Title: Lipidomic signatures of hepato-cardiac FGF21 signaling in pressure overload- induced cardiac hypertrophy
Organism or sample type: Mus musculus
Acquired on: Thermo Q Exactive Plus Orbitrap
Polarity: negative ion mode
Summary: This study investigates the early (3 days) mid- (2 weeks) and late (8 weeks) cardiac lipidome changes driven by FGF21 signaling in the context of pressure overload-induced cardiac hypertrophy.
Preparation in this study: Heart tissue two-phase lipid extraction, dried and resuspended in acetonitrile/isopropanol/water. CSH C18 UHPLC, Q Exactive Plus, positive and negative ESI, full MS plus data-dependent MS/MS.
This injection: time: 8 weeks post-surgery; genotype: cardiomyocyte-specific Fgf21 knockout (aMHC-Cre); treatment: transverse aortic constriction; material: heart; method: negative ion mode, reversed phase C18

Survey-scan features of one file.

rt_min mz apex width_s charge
8.79 279.2331 6.2e4 11 -
8.80 187.8878 4.1e5 16 -
8.80 161.8844 3.8e5 13 -
8.80 203.9402 2.0e5 21 -
8.80 163.8865 1.8e5 23 -
8.80 241.0102 9.7e4 54 -
8.80 273.0169 9.5e4 36 -
8.80 234.9292 9.0e4 21 -
8.80 172.8886 8.0e4 15 -
8.81 724.5297 4.1e5 10 1
8.81 202.9388 3.8e5 21 -
8.81 158.8919 3.7e5 23 -
8.81 201.9400 3.7e5 22 -
8.81 978.5234 2.0e5 15 -
8.81 898.5807 1.4e5 14 1
8.81 186.9978 1.1e5 28 -
8.81 333.0186 9.4e4 19 -
8.81 176.9970 6.7e4 22 -
8.82 847.5826 3.1e5 14 1
8.82 979.5228 2.8e5 15 -
8.82 944.5700 2.6e5 11 1
8.82 820.5646 2.0e5 12 -
8.82 160.8850 2.0e5 20 -
8.82 778.5405 1.7e5 9 1
8.82 236.9299 1.3e5 22 -
8.82 858.6158 1.2e5 11 -
8.82 180.9724 8.5e4 16 -
8.82 451.0394 8.1e4 29 -
8.82 615.0462 6.7e4 31 -
8.82 231.0047 6.6e4 55 -
8.82 308.9981 6.6e4 23 -
8.82 519.0269 6.4e4 57 -
8.82 224.9951 6.3e4 26 -
8.83 164.8879 1.3e5 23 -
8.83 161.8883 8.3e4 21 -
8.83 437.0235 8.3e4 26 -
8.83 368.9997 6.9e4 54 -
8.83 800.5609 6.6e4 9 -
8.83 417.0174 6.4e4 33 -
8.83 575.0528 6.3e4 26 -
8.84 161.8844 4.2e5 2 1
8.84 218.8773 1.2e5 26 -
8.84 233.9303 8.6e4 21 -
8.84 176.8865 8.6e4 28 -
8.84 209.0034 6.1e4 27 -
8.85 216.8790 1.9e5 24 -
8.85 479.0339 8.0e4 25 -
8.85 551.0335 7.5e4 26 -
8.86 154.9730 6.9e4 15 -
8.87 980.5240 1.9e5 16 1
8.87 794.5720 1.0e5 13 1
8.87 469.0296 8.3e4 56 -
8.87 742.6325 7.0e4 26 -
8.87 235.1085 6.5e4 53 -
8.87 251.1401 6.2e4 60 -
8.87 180.8894 6.0e4 19 -
8.88 340.8600 6.9e4 15 -
8.88 865.4537 6.3e4 15 -
8.90 804.5564 3.3e5 9 1
8.90 342.8556 9.6e4 13 -
8.91 341.8578 7.6e4 19 -
8.93 355.0203 1.2e5 24 -
8.93 501.0364 7.0e4 27 -
8.94 433.0119 7.6e4 56 -
8.94 321.0181 6.4e4 55 -
8.95 373.0110 8.8e4 57 -
8.95 162.9976 7.5e4 29 -
8.95 228.9054 6.3e4 7 -
8.95 265.0106 6.2e4 53 -
8.96 405.0173 9.9e4 36 -
8.96 212.9972 8.9e4 15 -
8.96 192.9884 8.6e4 31 -
8.96 212.9102 7.9e4 7 -
8.96 197.0023 7.8e4 54 -
8.96 218.1293 6.2e4 55 -
8.96 230.9880 6.0e4 19 -
8.98 178.8574 1.9e5 4 -
8.98 226.9942 8.4e4 57 -
8.98 337.0298 7.8e4 53 -
8.98 427.0212 6.2e4 25 -
8.99 365.0247 7.7e4 29 -
8.99 295.0013 6.3e4 27 -
8.99 905.4402 6.0e4 6 -
8.99 683.0348 6.0e4 10 -
9.01 455.0146 6.5e4 29 -
9.02 210.8478 1.7e5 4 -
9.03 608.5267 7.6e4 8 -
9.04 180.8549 1.4e5 17 -
9.04 212.9972 8.6e4 9 -
9.06 177.8589 4.2e5 15 -
9.06 916.4718 3.0e5 17 -
9.06 210.8479 2.2e5 12 -
9.06 176.8581 1.6e5 6 -
9.06 184.8576 7.7e4 16 -
9.06 681.0391 7.2e4 10 -
9.06 431.0159 6.7e4 44 -
9.06 539.0350 6.7e4 24 -
9.06 625.0502 6.4e4 48 -
9.07 882.4606 2.3e5 9 1
9.07 513.0192 7.6e4 14 -
9.07 641.0452 7.1e4 43 -
9.07 283.2645 6.9e4 13 -
9.07 211.8462 6.5e4 12 -
9.09 938.4219 4.2e5 9 1
9.09 762.5458 3.6e5 10 1
9.09 212.8486 2.7e5 9 -
9.09 473.2828 2.4e5 20 -
9.09 206.8500 1.7e5 16 -
9.09 582.5303 1.5e5 16 -
9.09 726.6455 1.2e5 12 -
9.09 545.0256 7.0e4 76 -
9.09 481.0128 6.2e4 58 -
9.10 675.0471 7.6e4 60 -
9.10 780.5557 7.3e4 7 -
9.10 591.0475 6.8e4 5 -
9.10 435.0277 6.3e4 20 -
9.10 535.0219 6.1e4 27 -
9.10 567.0278 6.0e4 6 -
9.11 182.8605 2.1e5 16 -
9.11 735.0481 6.1e4 4 -
9.12 178.8577 4.2e5 14 -
9.12 174.8598 3.8e5 16 -
9.12 940.4197 2.7e5 9 -
9.12 209.8490 2.1e5 15 -
9.12 864.4706 1.9e5 9 1
9.12 182.8555 1.6e5 17 -
9.12 214.8507 1.5e5 14 -
9.12 208.8484 1.2e5 17 -
9.12 214.8457 1.1e5 15 -
9.12 381.0198 8.0e4 15 -
9.12 810.5667 7.4e4 13 -
9.12 317.0058 7.2e4 28 -
9.12 427.0412 6.8e4 13 -
9.13 246.8236 3.5e5 11 -
9.13 179.8590 2.7e5 15 -
9.13 746.6160 2.2e5 16 -
9.13 176.8582 2.0e5 6 -
9.13 791.6198 1.7e5 13 -
9.13 529.0307 9.3e4 28 -
9.13 523.0228 8.5e4 13 -
9.13 474.2863 7.7e4 22 -
9.13 633.0375 6.8e4 54 -
9.13 419.2575 6.8e4 10 -
9.13 811.5691 6.2e4 6 -
9.15 914.4713 3.0e5 13 -
9.15 801.5655 2.6e5 10 1
9.15 834.5280 2.5e5 13 1
9.15 179.8560 1.5e5 13 -
9.15 917.4729 1.2e5 17 -
9.15 543.0464 9.6e4 5 -
9.15 181.8561 8.7e4 14 -
9.15 367.0039 8.4e4 9 -
9.15 784.5508 7.8e4 9 -
9.15 485.0249 7.6e4 44 -
9.15 605.0261 6.8e4 12 -
9.15 970.4369 6.6e4 6 -
9.15 613.0505 6.2e4 26 -
9.15 206.9879 6.1e4 22 -
9.15 607.0226 6.0e4 12 -
9.16 892.4813 3.1e5 7 1
9.16 214.9931 7.9e4 58 -
9.16 511.0399 6.7e4 28 -
9.16 308.9981 6.7e4 29 -
9.18 795.5653 2.4e5 10 -
9.18 211.8493 1.5e5 16 -
9.18 353.0247 7.2e4 58 -
9.18 1029.8739 6.6e4 16 -
9.18 213.8463 6.0e4 11 -
9.19 176.8584 1.6e5 5 -
9.19 583.0402 6.5e4 19 -
9.19 509.0442 6.4e4 19 -
9.20 221.1290 1.3e5 27 -
9.21 207.8778 1.5e5 16 -
9.21 584.5266 1.5e5 10 1
9.21 204.8782 8.7e4 26 -
9.21 241.8252 6.4e4 11 -
9.21 860.5435 6.3e4 7 -
9.22 336.8563 3.0e5 18 -
9.22 332.8560 1.6e5 15 -
9.22 1142.8474 1.4e5 47 -
9.22 304.8661 8.2e4 13 -
9.22 940.4867 7.4e4 6 -
9.22 209.0035 6.6e4 21 -
9.22 515.0151 6.0e4 28 -
9.22 298.8670 6.0e4 10 -
9.24 941.4854 1.8e5 8 1
9.24 338.8581 1.5e5 15 -
9.24 820.5869 1.2e5 12 1
9.24 541.0310 6.5e4 44 -
9.24 437.0235 6.3e4 26 -
9.26 244.8229 4.1e5 15 -
9.26 334.8556 2.4e5 13 -
9.26 247.8238 7.5e4 21 -
9.26 315.0077 6.0e4 18 -
9.28 199.8502 3.9e5 10 -
9.28 240.8250 3.8e5 17 -
9.28 201.8582 3.2e5 15 -
9.28 248.8257 2.4e5 16 -
9.28 840.6127 1.5e5 8 1
9.28 844.5958 1.3e5 25 -
9.28 202.8564 7.5e4 11 -
9.28 217.8777 7.4e4 9 -
9.28 403.0215 6.9e4 29 -
9.28 401.0060 6.7e4 31 -
9.29 868.6086 2.8e5 10 1
9.29 245.8243 2.6e5 14 -
9.29 242.8233 2.3e5 17 -
9.29 258.9009 2.2e5 13 -
9.29 333.8567 2.2e5 14 -
9.29 330.8576 1.9e5 14 -
9.29 198.9035 1.6e5 7 -
9.29 335.8567 1.4e5 21 -
9.29 212.9102 1.2e5 11 -
9.29 243.9058 1.2e5 12 -
9.29 243.9530 1.0e5 10 -
9.29 200.8504 9.7e4 8 -
9.29 215.8454 7.2e4 11 -
9.32 244.8971 3.7e5 7 -
9.32 158.8919 2.9e5 21 -
9.32 245.8947 2.7e5 8 -
9.32 183.9162 1.2e5 9 -
9.32 227.9067 1.0e5 7 -
9.32 770.5719 9.4e4 10 1
9.32 818.5722 8.3e4 11 1
9.33 201.9400 2.9e5 20 -
9.33 342.8557 1.0e5 14 -
9.33 164.8879 9.6e4 24 -
9.33 359.8461 8.5e4 9 -
9.33 216.8532 8.5e4 13 -
9.33 233.9304 7.7e4 24 -
9.33 369.0359 6.8e4 22 -
9.33 228.9054 6.7e4 12 -
9.33 230.9313 6.5e4 17 -
9.33 202.9929 6.5e4 56 -
9.34 300.9919 7.2e4 54 -
9.35 200.9392 1.7e5 19 -
9.35 234.9292 7.9e4 17 -
9.35 353.0046 6.9e4 10 -
9.35 319.0025 6.8e4 51 -
9.35 746.5143 6.4e4 12 -
9.35 332.9984 6.0e4 18 -
9.36 161.8844 3.5e5 36 -
9.36 291.0074 9.0e4 55 -
9.36 166.0862 6.9e4 30 -
9.36 226.9087 6.7e4 9 -
9.36 172.8886 6.7e4 21 -
9.36 341.8580 6.1e4 10 -
9.37 175.8877 7.5e4 25 -
9.37 840.6224 6.3e4 11 -
9.38 834.6032 8.8e4 10 -
9.38 162.9977 7.4e4 26 -
9.38 161.8883 6.7e4 20 -
9.39 178.8575 1.1e5 7 -
9.39 236.9953 6.9e4 56 -
9.40 162.8873 7.0e4 18 -
9.42 176.8572 7.0e4 16 -
9.42 994.5859 6.1e4 6 -
9.43 712.5296 2.1e5 11 1
9.43 230.9883 6.3e4 9 -
9.44 810.5283 8.2e4 10 -
9.46 892.4706 1.5e5 17 -
9.46 463.0224 8.0e4 19 -
9.46 208.8484 6.9e4 6 -
9.47 917.4214 1.8e5 9 -
9.47 817.6356 9.5e4 9 -
9.47 561.0372 8.3e4 62 -
9.47 327.1806 6.7e4 6 -
9.47 289.0118 6.3e4 25 -
9.47 607.0595 6.2e4 27 -
9.47 623.0540 6.1e4 8 -
9.49 919.4225 1.9e5 9 -
9.49 918.4208 1.9e5 9 -
9.49 726.6454 1.6e5 20 -
9.49 914.4222 1.3e5 9 -
9.49 916.4204 1.1e5 8 -
9.49 1486.0859 1.0e5 10 1
9.49 747.6170 9.9e4 16 -
9.49 234.9996 8.9e4 152 -
9.49 709.6470 8.2e4 25 -
9.49 601.0308 6.9e4 60 -
9.49 766.5894 6.5e4 13 -
9.51 349.0134 8.8e4 51 -
9.51 297.1469 7.9e4 10 -
9.53 858.4609 8.4e4 8 -
9.53 1044.8575 7.6e4 41 -
9.53 559.0411 6.9e4 7 -
9.55 746.6150 3.8e5 16 -
9.55 920.4210 2.8e5 9 1
9.55 816.6327 2.4e5 14 -
9.55 179.8590 2.1e5 17 -
9.55 1007.8977 1.1e5 7 -
9.55 353.2009 9.0e4 16 -
9.55 701.5844 7.6e4 6 -
9.55 211.8462 6.5e4 20 -
9.55 549.0376 6.0e4 9 -
9.56 765.5860 3.2e5 12 -
9.56 1028.8701 2.9e5 15 1
9.56 859.6165 1.1e5 14 -
9.56 212.9973 9.1e4 26 -
9.56 317.0068 8.7e4 12 -
9.56 775.2566 8.0e4 8 -
9.56 609.0387 7.2e4 14 -
9.56 231.9312 6.5e4 6 -
9.58 922.4759 3.9e5 12 -
9.58 850.4694 1.4e5 10 -
9.58 586.4976 1.4e5 9 -
9.58 293.1794 8.5e4 11 -
9.58 613.0510 7.8e4 8 -
9.58 523.0232 6.4e4 14 -
9.59 730.6189 2.0e5 17 -
9.59 1326.0718 1.4e5 8 1
9.59 367.0039 8.0e4 18 -
9.59 659.0360 6.6e4 24 -
9.59 399.0103 6.2e4 17 -
9.61 581.5268 3.4e5 25 -
9.61 906.4605 1.2e5 7 -
9.61 327.2332 1.1e5 10 -
9.61 773.8400 7.0e4 9 -
9.61 154.9913 6.9e4 27 -
9.61 187.0965 6.2e4 16 -
9.62 550.5210 1.5e5 9 -
9.62 581.0440 7.9e4 9 -
9.62 245.0039 6.1e4 7 -
9.63 1027.8665 3.9e5 15 -
9.63 924.4764 3.1e5 20 -
9.63 842.5327 2.7e5 13 1
9.63 309.1744 1.1e5 17 -
9.63 803.5701 9.5e4 11 -
9.64 212.8486 3.8e5 18 -
9.64 729.6161 3.7e5 17 -
9.64 725.6422 3.3e5 20 -
9.64 900.4862 2.2e5 9 1
9.64 176.8582 2.2e5 18 -
9.64 209.8490 2.0e5 16 -
9.64 182.8605 2.0e5 20 -
9.64 650.4464 1.4e5 6 -
9.64 214.8507 1.3e5 20 -
9.64 179.8559 1.2e5 13 -
9.64 211.8492 1.2e5 8 -
9.64 728.4022 1.2e5 12 -
9.64 1131.7294 1.0e5 7 -
9.64 1086.7242 9.6e4 5 -
9.64 726.4018 9.2e4 9 -
9.64 483.0088 9.1e4 5 -
9.64 181.8561 8.1e4 17 -
9.64 216.8478 6.1e4 7 -
9.65 569.0244 8.2e4 16 -
9.66 182.8555 1.9e5 19 -
9.66 206.8499 1.7e5 20 -
9.66 325.1808 1.4e5 88 -
9.66 156.9798 1.1e5 80 -
9.66 1245.7067 9.2e4 6 1
9.66 722.4019 7.4e4 7 -
9.66 225.1240 6.5e4 32 -
9.67 178.8577 3.7e5 18 -
9.67 174.8598 3.6e5 17 -
9.67 210.8478 2.0e5 6 -
9.67 904.4811 1.6e5 8 1
9.67 925.4787 1.1e5 19 -
9.67 180.8549 9.9e4 20 -
9.67 208.8483 9.2e4 8 -
9.67 214.8457 7.7e4 13 -
9.67 727.4037 7.5e4 9 -
9.67 701.5834 6.7e4 7 -
9.67 1085.7242 6.3e4 5 -
9.67 289.0117 6.1e4 65 -
9.69 159.9744 2.8e5 195 -
9.69 188.9971 8.3e4 58 -
9.69 184.8576 7.5e4 20 -
9.69 525.0192 6.1e4 32 -
9.69 913.4447 6.1e4 7 -
9.70 584.5264 8.1e4 6 -
9.72 953.4855 9.2e4 7 1
9.73 628.5527 1.3e5 9 1
9.73 429.0372 6.4e4 16 -
9.74 1141.8443 1.6e5 50 -
9.74 397.0307 6.9e4 7 -
9.74 257.0050 6.1e4 49 -
9.76 844.5943 9.0e4 19 -
9.80 421.0120 6.7e4 58 -
9.80 327.1806 6.6e4 72 -
9.82 326.1882 2.5e5 72 -
9.83 1235.8009 2.7e5 10 -
9.83 1237.8071 7.2e4 10 -
9.87 1236.8043 1.6e5 10 -
9.88 359.8461 8.2e4 39 -
9.90 201.8582 4.3e5 41 -
9.90 894.6247 2.3e5 13 1
9.90 243.9057 1.7e5 38 -
9.90 216.8532 1.6e5 40 -
9.90 240.9112 1.1e5 20 -
9.90 376.8363 7.2e4 16 -
9.90 182.9184 7.0e4 19 -
9.90 293.1797 6.8e4 29 -
9.90 805.5807 6.6e4 20 -
9.92 674.5138 4.0e5 11 1
9.92 161.8844 4.0e5 72 -
9.92 198.8636 2.0e5 44 -
9.93 242.8233 3.7e5 42 -
9.93 212.9102 1.2e5 45 -
